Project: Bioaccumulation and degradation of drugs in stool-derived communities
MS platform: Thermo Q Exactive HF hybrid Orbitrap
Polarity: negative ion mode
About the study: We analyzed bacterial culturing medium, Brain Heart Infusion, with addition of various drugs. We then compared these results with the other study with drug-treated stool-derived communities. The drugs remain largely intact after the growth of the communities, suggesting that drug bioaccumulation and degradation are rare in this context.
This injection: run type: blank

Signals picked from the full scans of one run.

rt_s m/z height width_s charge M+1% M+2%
25 289.0932 1.6e5 3 - - -
25 311.1504 1.6e5 2 - - -
25 195.1022 1.6e5 2 - - -
25 429.2132 1.6e5 2 - - -
25 389.2183 1.5e5 2 - - -
25 389.1456 1.5e5 2 - - -
25 435.2241 1.5e5 3 - - -
25 399.2391 1.5e5 2 - - -
25 447.1879 1.5e5 3 - - -
25 301.0118 1.4e5 6 - - -
25 341.1244 1.4e5 2 - - -
25 225.1495 1.4e5 2 - - -
25 403.2340 1.4e5 4 - - -
25 153.0550 1.3e5 3 - - -
25 433.1715 1.3e5 2 - - -
25 277.1293 1.3e5 2 - - -
25 315.0275 1.3e5 5 - - -
25 369.1556 1.3e5 3 - - -
25 461.2032 1.2e5 3 - - -
25 301.0932 1.2e5 2 - - -
25 319.0024 1.2e5 6 - - -
25 235.0196 1.2e5 5 - - -
25 505.2657 1.2e5 3 - - -
25 371.1345 1.2e5 2 - - -
25 321.0181 1.1e5 14 - - -
25 221.0039 1.1e5 5 - - -
25 267.0101 1.1e5 4 - - -
25 335.0340 1.1e5 7 - - -
25 433.2447 1.1e5 4 - - -
25 399.1664 1.1e5 2 - - -
25 385.2233 1.1e5 2 - - -
25 303.0275 1.1e5 13 - - -
25 397.0307 9.8e4 8 - - -
25 443.2289 9.7e4 2 - - -
25 365.0246 9.5e4 4 - - -
25 489.2343 8.6e4 2 - - -
25 97.0286 8.5e4 3 - - -
25 333.1194 2.4e5 3 - - -
25 165.0551 2.3e5 1 - - -
25 387.1280 2.2e5 1 - - -
25 363.2028 2.2e5 2 - - -
25 245.1031 2.1e5 2 - - -
25 226.9946 2.0e5 6 - - -
25 317.1969 2.0e5 2 - - -
25 333.0182 2.0e5 4 - - -
25 349.1871 2.0e5 1 - - -
25 207.0084 1.9e5 3 - - -
25 183.1022 1.8e5 2 - - -
25 275.1502 1.8e5 5 - - -
25 377.1821 1.7e5 3 - - -
25 239.0148 1.6e5 5 - - -
25 321.1196 1.6e5 2 - - -
25 219.0086 1.6e5 3 - - -
25 165.0189 1.6e5 3 - - -
25 289.0120 1.6e5 6 - - -
25 221.0242 1.6e5 2 - - -
25 171.0068 1.5e5 4 - - -
25 173.0224 1.5e5 3 - - -
25 194.9882 1.5e5 7 - - -
25 211.0610 1.5e5 1 - - -
25 299.0774 1.5e5 2 - - -
25 141.0161 1.5e5 4 - - -
25 271.0213 1.5e5 5 - - -
25 379.1621 1.4e5 1 - - -
25 299.0164 1.4e5 4 - - -
25 349.0130 1.3e5 4 - - -
25 331.0226 1.3e5 5 - - -
25 189.0177 1.2e5 3 - - -
25 365.1822 1.2e5 3 - - -
25 319.2313 1.2e5 3 - - -
25 393.1770 1.2e5 2 - - -
25 269.0058 1.1e5 4 - - -
25 152.9962 1.1e5 7 - - -
25 251.0151 1.1e5 4 - - -
25 204.9926 1.1e5 4 - - -
25 175.0018 1.1e5 6 - - -
25 313.0319 1.0e5 4 - - -
25 281.0258 9.7e4 6 - - -
25 217.0129 9.3e4 4 - - -
25 236.9993 9.0e4 7 - - -
25 297.1531 8.8e4 3 - - -
25 395.0348 8.5e4 4 - - -
25 224.9990 8.1e4 7 - - -
25 265.0307 7.1e4 6 - - -
25 373.0110 6.8e4 15 - - -
26 325.1846 2.1e5 4 - - -
26 379.1979 1.6e5 2 - - -
26 321.1557 1.4e5 5 - - -
26 339.2002 1.3e5 4 - - -
26 381.0193 1.0e5 4 - - -
26 91.0186 8.4e4 12 - - -
26 144.9426 2.1e5 23 - - -
26 189.9311 1.7e5 6 - - -
26 191.9281 8.4e4 5 - - -
27 173.9256 2.1e5 6 - - -
27 207.9183 2.5e5 3 - - -
27 113.0235 1.7e5 6 - - -
27 163.9282 1.1e5 2 - - -
27 197.8894 9.6e4 3 - - -
27 182.8961 9.0e4 4 - - -
27 129.9356 8.4e4 5 - - -
27 101.9329 7.6e4 8 - - -
27 112.9984 6.7e4 12 - - -
28 197.8076 2.4e5 3 - - -
28 195.8104 2.1e5 3 - - -
28 199.8046 1.4e5 3 - - -
28 259.8164 1.4e5 3 - - -
28 216.8768 1.1e5 2 - - -
28 82.9532 7.8e4 10 - - -
28 141.8674 7.8e4 2 - - -
28 110.9749 6.5e4 4 - - -
28 241.8990 6.1e4 2 - - -
28 172.0973 6.1e4 18 - - -
28 248.9219 1.6e5 3 - - -
28 219.0872 1.2e5 5 - - -
28 115.0029 1.1e5 3 - - -
28 229.9371 9.8e4 18 - - -
28 221.9027 7.3e4 20 - - -
28 191.8547 6.6e4 2 - - -
28 153.0300 6.0e4 3 - - -
28 352.1251 5.8e4 3 - - -
28 110.0239 5.1e4 6 - - -
28 257.9837 4.8e4 2 - - -
28 98.9549 4.5e4 10 - - -
28 411.1582 4.4e4 2 - - -
28 233.9358 3.6e4 5 - - -
29 263.1138 2.5e5 8 - - -
29 159.1020 2.0e5 3 - - -
29 117.9278 1.0e5 4 - - -
29 239.0537 9.8e4 2 - - -
29 149.0023 8.2e4 69 - - -
29 276.0177 7.8e4 18 - - -
29 114.9333 6.6e4 3 - - -
29 114.0552 6.5e4 8 - - -
29 351.0452 6.3e4 7 - - -
29 155.0119 6.1e4 21 - - -
29 253.0849 6.1e4 4 - - -
29 225.0162 5.9e4 5 - - -
29 160.9350 5.7e4 3 - - -
29 363.8765 5.0e4 5 - - -
29 401.0418 4.4e4 5 - - -
29 138.9869 3.9e4 2 - - -
29 137.0236 2.4e5 5 - - -
29 239.0924 2.4e5 3 - - -
29 225.0767 2.1e5 2 - - -
29 347.0069 1.9e5 2 - - -
29 181.0866 1.3e5 2 - - -
29 318.1245 1.3e5 3 - - -
29 194.9239 5.9e4 18 - - -
29 194.9051 5.8e4 4 - - -
29 336.1302 5.7e4 3 - - -
29 94.9798 5.6e4 6 - - -
29 221.0818 5.4e4 3 - - -
29 207.1387 4.8e4 79 - - -
29 121.0400 4.0e4 3 - - -
29 153.0550 2.5e5 2 - - -
29 141.0913 2.4e5 3 - - -
29 247.0008 7.8e4 8 - - -
29 222.9997 7.0e4 24 - - -
29 122.0240 5.7e4 48 - - -
29 303.0078 5.2e4 4 - - -
29 265.0108 5.0e4 3 - - -
29 233.0041 4.4e4 3 - - -
29 297.0370 4.2e4 3 - - -
29 297.1342 4.1e4 2 - - -
30 302.9810 2.0e5 2 - - -
30 95.0493 1.2e5 3 - - -
30 260.9704 1.1e5 3 - - -
30 123.0807 8.2e4 3 - - -
30 335.0144 5.3e4 19 - - -
30 308.8638 3.8e4 2 - - -
30 83.0493 1.6e5 4 - - -
30 272.9705 1.1e5 2 - - -
30 269.0422 4.7e4 9 - - -
31 315.0343 2.0e5 2 - - -
31 299.9191 1.6e5 19 - - -
31 111.0807 1.5e5 3 - - -
31 207.9307 1.0e5 18 - - -
31 315.2177 7.9e4 2 - - -
31 343.1020 7.7e4 3 - - -
31 193.0088 7.0e4 41 - - -
31 331.1020 5.2e4 3 - - -
31 238.9949 4.6e4 3 - - -
31 301.2022 1.3e5 3 - - -
31 155.0344 1.3e5 3 - - -
31 125.0236 9.3e4 5 - - -
31 129.0298 8.8e4 74 - - -
31 401.1066 7.7e4 3 - - -
31 307.0198 6.0e4 14 - - -
31 239.9030 5.6e4 2 - - -
31 419.0326 5.2e4 17 - - -
31 231.1600 4.9e4 3 - - -
31 179.0345 4.8e4 4 - - -
31 286.9961 4.1e4 2 - - -
32 301.0389 1.1e5 2 - - -
32 329.0861 6.9e4 3 - - -
32 144.0448 5.9e4 19 - - -
32 283.0815 5.8e4 3 - - -
32 140.0345 3.8e4 9 - - -
32 199.0609 2.3e5 3 - - -
32 175.0606 1.9e5 4 - - -
32 256.1127 1.6e5 2 - - -
32 171.0109 1.2e5 3 - - -
32 315.0177 7.4e4 3 - - -
32 297.1530 5.6e4 7 - - -
32 235.0034 4.4e4 4 - - -
32 319.1399 2.4e5 2 - - -
32 273.1710 2.0e5 2 - - -
32 217.0715 1.5e5 6 - - -
32 241.9887 1.5e5 2 - - -
32 216.9802 1.4e5 3 - - -
32 299.9942 1.2e5 2 - - -
32 273.0595 1.0e5 2 - - -
32 341.1229 9.1e4 3 - - -
32 375.1297 8.8e4 2 - - -
32 347.0337 6.8e4 12 - - -
32 241.9524 6.4e4 3 - - -
32 258.1066 5.9e4 5 - - -
32 311.0149 5.6e4 5 - - -
32 403.1608 4.9e4 5 - - -
32 217.0245 4.8e4 2 - - -
32 417.1764 4.8e4 3 - - -
32 351.0283 4.3e4 5 - - -
32 447.0279 4.1e4 11 - - -
32 217.0127 4.1e4 6 - - -
32 206.9692 4.0e4 2 - - -
32 213.0057 3.5e4 3 - - -
32 145.0074 3.4e4 4 - - -
32 123.0444 3.2e4 3 - - -
33 112.9634 2.3e5 8 - - -
33 112.9825 2.0e5 4 - - -
33 227.0534 2.0e5 3 - - -
33 229.0717 1.9e5 7 - - -
33 204.9721 1.6e5 3 - - -
33 284.9391 1.1e5 3 - - -
33 141.0161 1.0e5 4 - - -
33 261.1345 1.0e5 5 - - -
33 303.9892 9.8e4 3 - - -
33 415.2018 9.8e4 3 - - -
33 184.0658 9.6e4 2 - - -
33 404.9216 7.1e4 3 - - -
33 255.0485 6.9e4 4 - - -
33 286.9361 6.6e4 2 - - -
33 295.0411 6.5e4 5 - - -
33 233.0664 5.3e4 2 - - -
33 301.0545 5.2e4 3 - - -
33 124.9542 5.1e4 3 - - -
33 222.9832 5.1e4 15 - - -
33 415.0216 5.1e4 11 - - -
33 96.0082 5.0e4 14 - - -
33 304.9967 4.8e4 3 - - -
33 85.0286 1.9e5 4 - - -
33 71.0129 1.2e5 5 - - -
33 273.0072 1.2e5 2 - - -
33 203.1286 1.1e5 3 - - -
33 221.0664 6.0e4 7 - - -
34 333.1923 5.8e4 2 - - -
34 427.0409 4.3e4 9 - - -
34 286.9862 2.0e5 3 - - -
34 247.1187 1.8e5 5 - - -
34 259.1552 1.7e5 4 - - -
34 349.8673 1.1e5 11 - - -
34 164.0159 4.7e4 5 - - -
34 285.9086 5.9e4 12 - - -
34 186.1130 5.1e4 3 - - -
35 127.0756 2.4e5 3 - - -
35 157.0864 2.2e5 3 - - -
35 265.0107 4.5e4 10 - - -
35 170.8702 1.0e5 11 - - -
35 269.0223 5.2e4 6 - - -
35 369.0189 4.2e4 7 - - -
35 429.0367 4.0e4 13 - - -
35 215.0508 3.0e4 4 - - -
35 145.9301 3.0e4 6 - - -
36 369.1214 2.1e5 5 - - -
36 291.1054 1.1e5 4 - - -
36 115.0756 9.9e4 3 - - -
36 257.0666 5.9e4 9 - - -
36 293.1023 5.7e4 3 - - -
36 73.0285 5.5e4 3 - - -
36 138.9868 5.5e4 10 - - -
36 323.1156 5.3e4 3 - - -
36 171.0267 4.8e4 3 - - -
36 202.9645 2.1e5 3 - - -
36 401.0586 2.0e5 4 - - -
36 318.1242 1.9e5 4 - - -
36 248.9622 1.1e5 3 - - -
36 233.9705 5.1e4 10 - - -
36 411.0460 3.1e4 3 - - -
37 359.0963 1.1e5 6 - - -
37 308.0988 9.5e4 6 - - -
37 190.8804 7.0e4 15 - - -
37 326.8300 5.6e4 10 - - -
37 250.1563 5.0e4 4 - - -
37 334.9977 4.7e4 5 - - -
37 125.0236 4.6e4 3 - - -
37 229.0095 4.5e4 13 - - -
37 433.0120 4.2e4 5 - - -
37 160.9348 4.1e4 12 - - -
37 153.0299 4.0e4 9 - - -
37 384.8457 3.9e4 10 - - -
37 445.1706 7.3e4 5 - - -
37 112.9895 6.2e4 12 - - -
37 235.0036 4.8e4 6 - - -
37 148.9181 4.6e4 10 - - -
37 109.0286 4.1e4 3 - - -
37 451.0394 2.7e4 4 - - -
38 140.9853 1.9e5 5 - - -
38 340.8357 1.4e5 11 - - -
38 394.1732 1.0e5 5 - - -
38 315.8334 7.0e4 10 - - -
38 339.8384 6.0e4 20 - - -
38 345.0278 5.7e4 5 - - -
38 146.9705 5.6e4 9 - - -
38 138.9061 5.4e4 10 - - -
38 240.8552 5.2e4 12 - - -
38 194.9050 4.9e4 11 - - -
38 301.0018 4.7e4 7 - - -
38 94.9798 4.0e4 8 - - -
38 361.0119 4.0e4 7 - - -
38 408.8231 3.9e4 9 - - -
38 91.0293 3.2e4 5 - - -
38 325.8620 3.1e4 4 - - -
38 231.1236 2.1e5 4 - - -
38 136.9091 1.5e5 12 - - -
38 131.0342 1.0e5 6 - - -
38 137.0349 8.7e4 14 - - -
38 172.8674 7.6e4 9 - - -
38 238.8581 7.2e4 14 - - -
38 334.8636 6.4e4 10 - - -
38 126.8802 6.0e4 11 - - -
38 281.0051 5.8e4 13 - - -
38 308.8639 5.4e4 10 - - -
38 189.1129 2.8e4 3 - - -
38 103.9193 7.7e4 11 - - -
38 191.0557 7.1e4 5 - - -
38 376.8124 6.4e4 9 - - -
38 337.8614 5.0e4 9 - - -
38 330.8073 4.3e4 5 - - -
38 399.0271 4.3e4 8 - - -
38 128.0090 4.1e4 6 - - -
38 285.0370 3.8e4 7 - - -
38 435.0277 3.6e4 4 - - -
38 240.9250 3.1e4 8 - - -
39 210.9996 5.5e4 18 - - -
39 262.0021 5.1e4 10 - - -
39 183.0070 4.4e4 6 - - -
39 321.8721 4.3e4 10 - - -
39 165.0221 3.9e4 9 - - -
39 151.0006 3.8e4 4 - - -
39 303.1449 3.3e4 3 - - -
39 162.9983 3.2e4 5 - - -
39 385.0125 3.0e4 4 - - -
39 146.9054 6.1e4 17 - - -
39 124.9542 4.8e4 3 - - -
39 335.8911 4.7e4 10 - - -
39 110.9749 4.5e4 6 - - -
39 343.0212 3.9e4 12 - - -
39 389.0058 3.2e4 7 - - -
39 173.1178 2.9e4 3 - - -
40 180.9725 4.9e4 15 - - -
40 100.9526 4.9e4 11 - - -
40 105.0176 2.9e4 6 - - -
40 244.9754 1.4e5 3 - - -
40 92.9191 5.2e4 9 - - -
40 317.8304 4.3e4 10 - - -
40 388.8414 3.8e4 10 - - -
40 186.8972 3.7e4 3 - - -
40 193.0412 3.7e4 8 - - -
40 185.0025 3.6e4 3 - - -
40 345.0379 3.5e4 4 - - -
40 65.0136 3.5e4 3 - - -
40 296.9989 3.5e4 6 - - -
40 381.0361 3.4e4 4 - - -
40 245.0039 3.2e4 3 - - -
40 357.0176 3.1e4 3 - - -
40 368.9994 3.1e4 2 - - -
40 101.0599 7.1e4 2 - - -
41 338.8595 5.9e4 10 - - -
41 353.8490 5.7e4 7 - - -
41 235.0198 5.0e4 14 - - -
41 234.9464 4.4e4 2 - - -
41 357.8262 3.5e4 3 - - -
41 205.9230 3.4e4 4 - - -
41 224.9086 2.1e5 6 - - -
41 265.8773 1.9e5 6 - - -
41 248.9218 1.7e5 7 - - -
41 143.8644 9.1e4 8 - - -
41 199.8865 6.6e4 7 - - -
41 153.8993 6.2e4 8 - - -
41 267.8744 5.7e4 7 - - -
41 109.0399 5.2e4 19 - - -
41 482.7894 5.1e4 10 - - -
41 463.0225 3.9e4 4 - - -
41 218.9884 3.9e4 5 - - -
41 283.0017 3.8e4 5 - - -
41 320.9989 3.7e4 3 - - -
41 312.1722 3.6e4 6 - - -
41 175.9807 3.6e4 3 - - -
41 404.8462 3.5e4 8 - - -
